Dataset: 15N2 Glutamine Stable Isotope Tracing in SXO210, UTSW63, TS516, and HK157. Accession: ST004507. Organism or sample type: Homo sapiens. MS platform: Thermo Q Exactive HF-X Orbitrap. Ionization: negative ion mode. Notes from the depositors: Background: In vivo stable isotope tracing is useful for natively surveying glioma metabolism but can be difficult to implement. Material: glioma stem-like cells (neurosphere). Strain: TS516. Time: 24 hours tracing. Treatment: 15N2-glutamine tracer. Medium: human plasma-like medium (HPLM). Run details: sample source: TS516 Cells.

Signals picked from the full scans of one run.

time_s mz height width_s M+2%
240 158.082 7.4e4 27 -
240 384.959 7.2e4 13 -
240 137.991 6.7e4 50 -
241 124.973 1.6e5 14 -
241 140.986 6.1e4 23 -
241 212.027 5.0e4 23 -
241 137.024 4.9e4 18 -
242 154.947 2.6e5 124 -
242 194.940 8.9e4 46 -
242 224.853 7.2e4 32 -
242 174.954 6.7e4 63 -
242 237.124 4.9e4 35 -
242 238.901 4.7e4 76 -
242 160.969 4.5e4 26 -
244 168.949 1.4e5 14 -
244 213.018 1.2e5 33 -
244 384.831 7.3e4 43 -
244 159.031 6.2e4 27 -
244 164.984 4.6e4 28 -
245 244.982 5.0e4 102 -
245 212.874 4.6e4 81 -
246 148.015 1.4e5 104 -
246 173.963 7.8e4 51 -
247 246.057 5.2e4 56 -
248 125.025 1.4e5 11 -
248 169.029 1.3e5 9 -
248 129.019 8.6e4 6 -
248 101.079 4.9e4 22 -
249 138.987 2.5e5 39 -
249 96.970 1.1e5 35 -
249 215.021 7.6e4 16 -
251 127.999 7.1e4 56 -
251 105.017 6.6e4 29 -
251 77.969 5.1e4 28 -
252 94.963 8.6e4 19 -
253 190.054 3.4e5 14 -
253 296.006 6.3e4 40 -
253 247.118 4.7e4 11 -
255 98.025 2.1e5 106 -
256 168.986 1.1e5 57 -
256 167.010 5.2e4 54 -
258 146.046 1.6e5 13 -
258 720.897 8.5e4 14 -
258 94.964 7.5e4 19 -
258 384.833 7.2e4 44 -
258 198.965 6.6e4 84 -
258 94.982 5.3e4 9 -
259 124.973 1.1e5 11 -
259 140.986 6.8e4 6 -
259 101.042 5.4e4 58 -
259 135.987 5.2e4 8 -
259 758.416 5.0e4 27 -
260 80.965 1.6e5 9 -
260 188.939 6.7e4 33 -
260 218.969 6.3e4 8 -
261 166.054 7.3e5 40 -
261 168.985 1.0e5 81 -
261 94.998 7.9e4 13 -
261 212.079 6.1e4 34 -
261 254.874 4.9e4 54 -
262 216.124 1.1e5 12 -
262 482.254 6.8e4 15 -
262 95.025 6.2e4 72 -
262 288.071 5.0e4 13 -
263 135.044 7.0e5 13 5
263 302.066 2.3e5 12 -
263 266.089 1.8e5 15 -
263 152.017 1.3e5 12 -
263 304.063 6.5e4 14 -
263 329.085 4.5e4 12 -
263 229.111 4.4e4 21 -
265 326.110 4.7e5 13 -
265 327.107 2.0e5 13 -
265 117.055 1.0e5 13 -
265 267.086 8.4e4 14 -
266 303.063 8.1e4 15 -
266 348.092 6.0e4 12 -
267 172.958 8.9e5 5 -
267 384.960 1.1e5 8 -
267 178.072 6.3e4 13 -
268 169.098 1.4e5 85 -
268 244.072 6.3e4 13 -
269 208.095 2.9e5 13 -
269 273.145 7.5e4 13 -
269 483.262 4.7e4 19 -
270 169.030 1.4e5 21 -
270 224.069 1.2e5 12 -
270 146.028 9.3e4 9 -
270 385.112 7.4e4 30 -
270 141.047 6.0e4 27 -
270 268.116 5.5e4 13 -
270 332.208 4.7e4 17 -
272 168.993 6.9e4 23 -
272 384.985 6.1e4 26 -
272 196.900 5.5e4 60 -
273 140.986 6.9e4 10 -
274 113.055 9.3e4 10 -
274 112.029 4.4e4 8 -
275 166.054 7.4e5 26 -
275 136.991 2.3e5 10 -
